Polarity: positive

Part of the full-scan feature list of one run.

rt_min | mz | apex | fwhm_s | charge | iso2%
3.37 | 581.156 | 2.3e1 | 2 | - | -
3.37 | 102.094 | 7.1e0 | 10 | - | -
3.37 | 131.976 | 3.0e0 | 4 | - | -
3.37 | 145.091 | 1.2e1 | 4 | - | -
3.37 | 389.219 | 3.0e0 | 4 | - | -
3.39 | 114.092 | 1.6e1 | 3 | - | -
3.39 | 236.941 | 4.1e0 | 5 | - | -
3.41 | 156.968 | 9.1e0 | 5 | - | -
3.41 | 564.160 | 3.0e0 | 5 | - | -
3.42 | 307.105 | 5.1e0 | 3 | - | -
3.43 | 186.958 | 2.7e1 | 4 | - | -
3.45 | 145.938 | 1.3e1 | 2 | - | -
3.45 | 187.956 | 7.1e0 | 4 | - | -
3.46 | 100.511 | 8.1e0 | 7 | - | -
3.46 | 476.270 | 3.0e0 | 4 | - | -
3.46 | 166.092 | 3.0e0 | 3 | - | -
3.47 | 117.935 | 7.1e0 | 4 | - | -
3.48 | 117.942 | 5.8e0 | 6 | - | -
3.48 | 110.524 | 2.0e0 | 4 | - | -
3.49 | 158.002 | 1.8e1 | 4 | - | -
3.49 | 285.066 | 3.0e0 | 3 | - | -
3.50 | 446.258 | 3.0e0 | 3 | - | -
3.53 | 171.994 | 9.1e0 | 3 | - | -
3.53 | 127.966 | 2.0e0 | 4 | - | -
3.54 | 127.077 | 1.2e1 | 3 | - | -
3.54 | 117.092 | 9.0e0 | 3 | - | -
3.54 | 202.954 | 4.1e0 | 6 | - | -
3.55 | 347.143 | 2.1e1 | 3 | - | -
3.55 | 413.140 | 2.0e0 | 3 | - | -
3.56 | 143.962 | 7.1e0 | 5 | - | -
3.56 | 117.935 | 5.1e0 | 3 | - | -
3.57 | 141.965 | 3.2e1 | 4 | - | -
3.57 | 279.143 | 2.2e1 | 3 | - | -
3.58 | 147.043 | 6.1e0 | 6 | - | -
3.58 | 773.236 | 4.1e0 | 4 | - | -
3.58 | 112.519 | 3.0e0 | 3 | - | -
3.59 | 607.610 | 3.0e1 | 3 | - | -
3.59 | 597.143 | 2.4e1 | 3 | - | -
3.59 | 158.005 | 1.6e1 | 8 | - | -
3.59 | 155.004 | 9.1e0 | 5 | - | -
3.60 | 603.146 | 3.5e1 | 2 | - | -
3.60 | 619.095 | 1.1e1 | 3 | - | -
3.60 | 515.139 | 4.1e0 | 4 | - | -
3.61 | 110.020 | 7.0e0 | 4 | - | -
3.62 | 436.185 | 3.2e1 | 11 | - | -
3.62 | 143.966 | 7.6e0 | 4 | - | -
3.62 | 697.346 | 2.0e0 | 4 | - | -
3.63 | 102.096 | 4.1e0 | 4 | - | -
3.63 | 565.134 | 4.1e0 | 4 | - | -
3.64 | 127.968 | 2.0e0 | 6 | - | -
3.64 | 169.985 | 6.1e0 | 4 | - | -
3.64 | 728.227 | 4.1e0 | 3 | - | -
3.70 | 171.995 | 5.1e0 | 7 | - | -
3.70 | 186.963 | 3.2e1 | 7 | - | -
3.70 | 111.022 | 2.4e1 | 24 | - | -
3.71 | 263.149 | 8.9e0 | 3 | - | -
3.71 | 101.106 | 2.0e0 | 3 | - | -
3.74 | 141.964 | 3.4e1 | 12 | - | -
3.74 | 112.021 | 1.0e1 | 5 | - | -
3.75 | 102.092 | 6.1e0 | 3 | - | -
3.77 | 115.967 | 1.1e1 | 5 | - | -
3.77 | 169.981 | 9.8e0 | 5 | - | -
3.78 | 245.188 | 1.3e1 | 3 | - | -
3.79 | 629.143 | 1.2e1 | 4 | - | -
3.79 | 1218.226 | 1.1e1 | 6 | - | -
3.79 | 459.128 | 9.1e0 | 3 | - | -
3.80 | 1795.344 | 3.1e1 | 3 | - | -
3.80 | 318.040 | 2.4e1 | 5 | - | -
3.80 | 924.661 | 1.5e1 | 6 | 2 | -
3.80 | 410.011 | 5.8e0 | 4 | - | -
3.80 | 547.593 | 5.1e0 | 6 | - | -
3.81 | 338.555 | 2.6e1 | 6 | - | -
3.81 | 141.962 | 2.8e1 | 4 | - | -
3.82 | 186.961 | 2.7e1 | 6 | - | -
3.84 | 128.955 | 2.5e1 | 4 | - | -
3.84 | 318.032 | 1.8e1 | 6 | - | -
3.86 | 409.188 | 2.0e1 | 4 | - | -
3.86 | 110.022 | 1.0e1 | 5 | - | -
3.87 | 117.932 | 5.1e0 | 5 | - | -
3.88 | 568.167 | 3.9e1 | 4 | - | -
3.88 | 141.965 | 2.4e1 | 4 | - | -
3.91 | 596.160 | 4.1e0 | 3 | - | -
3.92 | 635.132 | 2.1e1 | 3 | - | -
3.92 | 1884.377 | 1.0e1 | 3 | - | -
3.92 | 667.081 | 2.1e1 | 4 | - | -
3.92 | 111.987 | 1.1e1 | 5 | - | -
3.92 | 696.056 | 6.1e0 | 3 | - | -
3.93 | 545.050 | 3.3e1 | 3 | - | -
3.93 | 158.003 | 1.3e1 | 3 | - | -
3.93 | 332.537 | 7.1e0 | 3 | - | -
3.96 | 128.954 | 3.9e1 | 6 | - | -
3.96 | 100.519 | 7.1e0 | 4 | - | -
3.97 | 141.961 | 3.3e1 | 4 | - | -
3.97 | 110.021 | 1.2e1 | 6 | - | -
3.97 | 111.982 | 1.0e1 | 7 | - | -
3.97 | 130.002 | 8.0e0 | 5 | - | -
3.97 | 125.970 | 5.1e0 | 4 | - | -
3.97 | 137.973 | 3.0e0 | 4 | - | -
3.98 | 113.966 | 3.8e1 | 8 | - | -
3.99 | 341.134 | 5.1e0 | 3 | - | -
4.00 | 139.987 | 5.4e0 | 4 | - | -
4.02 | 145.932 | 8.6e0 | 3 | - | -
4.03 | 100.509 | 1.0e1 | 4 | - | -
4.04 | 653.823 | 1.3e1 | 3 | - | -
4.04 | 130.015 | 7.1e0 | 4 | - | -
4.05 | 592.120 | 3.9e1 | 2 | - | -
4.05 | 665.090 | 3.3e1 | 4 | - | -
4.05 | 568.351 | 2.5e1 | 3 | - | -
4.05 | 1185.236 | 2.2e1 | 3 | - | -
4.05 | 620.078 | 1.3e1 | 3 | - | -
4.06 | 330.564 | 2.2e1 | 5 | - | -
4.06 | 452.235 | 2.1e1 | 2 | - | -
4.08 | 436.020 | 3.6e1 | 3 | - | -
4.08 | 1070.166 | 1.5e1 | 4 | - | -
4.08 | 588.145 | 8.1e0 | 4 | - | -
4.10 | 322.187 | 1.5e1 | 4 | - | -
4.11 | 465.137 | 8.1e0 | 5 | - | -
4.12 | 117.939 | 8.1e0 | 10 | - | -
4.12 | 114.978 | 5.1e0 | 5 | - | -
4.12 | 184.980 | 3.0e0 | 4 | - | -
4.13 | 182.981 | 5.1e0 | 5 | - | -
4.15 | 548.161 | 2.3e1 | 4 | - | -
4.15 | 130.011 | 5.1e0 | 3 | - | -
4.16 | 587.148 | 3.2e1 | 4 | - | -
4.17 | 665.084 | 1.8e1 | 4 | - | -
4.17 | 102.095 | 5.1e0 | 3 | - | -
4.19 | 113.968 | 3.9e1 | 11 | - | -
4.19 | 102.013 | 5.1e0 | 9 | - | -
4.20 | 141.963 | 3.6e1 | 24 | - | -
4.21 | 757.223 | 1.4e1 | 3 | - | -
4.25 | 110.019 | 1.3e1 | 7 | - | -
4.26 | 149.958 | 3.0e0 | 5 | - | -
4.27 | 596.382 | 1.7e1 | 4 | - | -
4.27 | 568.202 | 6.1e0 | 4 | - | -
4.29 | 537.231 | 1.5e1 | 5 | - | -
4.29 | 187.963 | 4.1e0 | 4 | - | -
4.32 | 158.004 | 1.5e1 | 5 | - | -
4.34 | 581.167 | 9.9e0 | 5 | - | -
4.35 | 112.018 | 1.4e1 | 4 | - | -
4.35 | 114.977 | 1.1e1 | 7 | - | -
4.36 | 100.512 | 6.1e0 | 19 | - | -
4.36 | 113.018 | 5.1e0 | 4 | - | -
4.36 | 117.937 | 5.1e0 | 5 | - | -
4.36 | 593.158 | 2.5e1 | 7 | - | -
4.37 | 105.038 | 2.7e1 | 3 | - | -
4.38 | 763.046 | 7.1e0 | 4 | - | -
4.39 | 664.083 | 3.1e1 | 4 | 1 | -
4.39 | 520.338 | 1.9e1 | 3 | - | -
4.39 | 407.066 | 1.6e1 | 3 | - | -
4.39 | 567.165 | 1.2e1 | 5 | - | -
4.40 | 130.969 | 3.3e1 | 3 | - | -
4.40 | 202.092 | 1.4e1 | 4 | - | -
4.41 | 785.188 | 2.6e1 | 5 | - | -
4.41 | 809.194 | 2.3e1 | 4 | - | -
4.41 | 789.730 | 1.6e1 | 3 | - | -
4.41 | 1412.387 | 1.9e1 | 3 | - | -
4.42 | 663.130 | 9.4e0 | 5 | - | -
4.43 | 154.969 | 4.1e0 | 4 | - | -
4.44 | 577.152 | 1.6e1 | 4 | - | -
4.44 | 145.932 | 1.2e1 | 9 | - | -
4.44 | 632.981 | 3.0e0 | 4 | - | -
4.45 | 177.055 | 1.7e1 | 5 | - | -
4.45 | 110.023 | 1.3e1 | 10 | - | -
4.45 | 112.020 | 1.0e1 | 4 | - | -
4.47 | 102.013 | 8.1e0 | 7 | - | -
4.47 | 117.958 | 7.1e0 | 4 | - | -
4.48 | 339.078 | 1.5e1 | 4 | - | -
4.48 | 100.508 | 1.0e1 | 10 | - | -
4.48 | 115.965 | 1.0e1 | 6 | - | -
4.49 | 536.229 | 1.7e1 | 2 | - | -
4.49 | 772.236 | 1.1e1 | 3 | - | -
4.50 | 186.956 | 2.8e1 | 8 | - | -
4.50 | 565.164 | 1.9e1 | 5 | - | -
4.50 | 802.219 | 1.8e1 | 3 | - | -
4.51 | 593.172 | 2.7e1 | 4 | - | -
4.51 | 110.018 | 1.3e1 | 4 | - | -
4.51 | 117.939 | 5.1e0 | 4 | - | -
4.52 | 209.084 | 4.1e0 | 4 | - | -
4.52 | 653.138 | 2.1e1 | 5 | - | -
4.52 | 100.513 | 8.1e0 | 4 | - | -
4.52 | 339.087 | 8.1e0 | 3 | - | -
4.53 | 715.146 | 1.9e1 | 4 | - | -
4.53 | 201.130 | 1.1e1 | 3 | - | -
4.54 | 128.956 | 3.9e1 | 18 | - | -
4.54 | 279.175 | 3.8e1 | 4 | - | -
4.54 | 332.222 | 1.9e1 | 3 | - | -
4.55 | 565.149 | 1.8e1 | 5 | - | -
4.56 | 143.041 | 5.1e0 | 6 | - | -
4.58 | 111.020 | 3.8e1 | 16 | - | -
4.58 | 171.996 | 6.1e0 | 5 | - | -
4.58 | 102.017 | 1.1e1 | 6 | - | -
4.59 | 115.969 | 1.3e1 | 8 | - | -
4.60 | 159.971 | 8.6e0 | 5 | - | -
4.60 | 137.986 | 7.1e0 | 5 | - | -
4.61 | 158.002 | 2.3e1 | 4 | - | -
4.63 | 347.179 | 4.0e1 | 3 | - | -
4.63 | 111.526 | 4.1e0 | 5 | - | -
4.63 | 186.963 | 3.2e1 | 10 | - | -
4.64 | 154.989 | 1.0e1 | 6 | - | -
4.65 | 521.200 | 2.2e1 | 3 | - | -
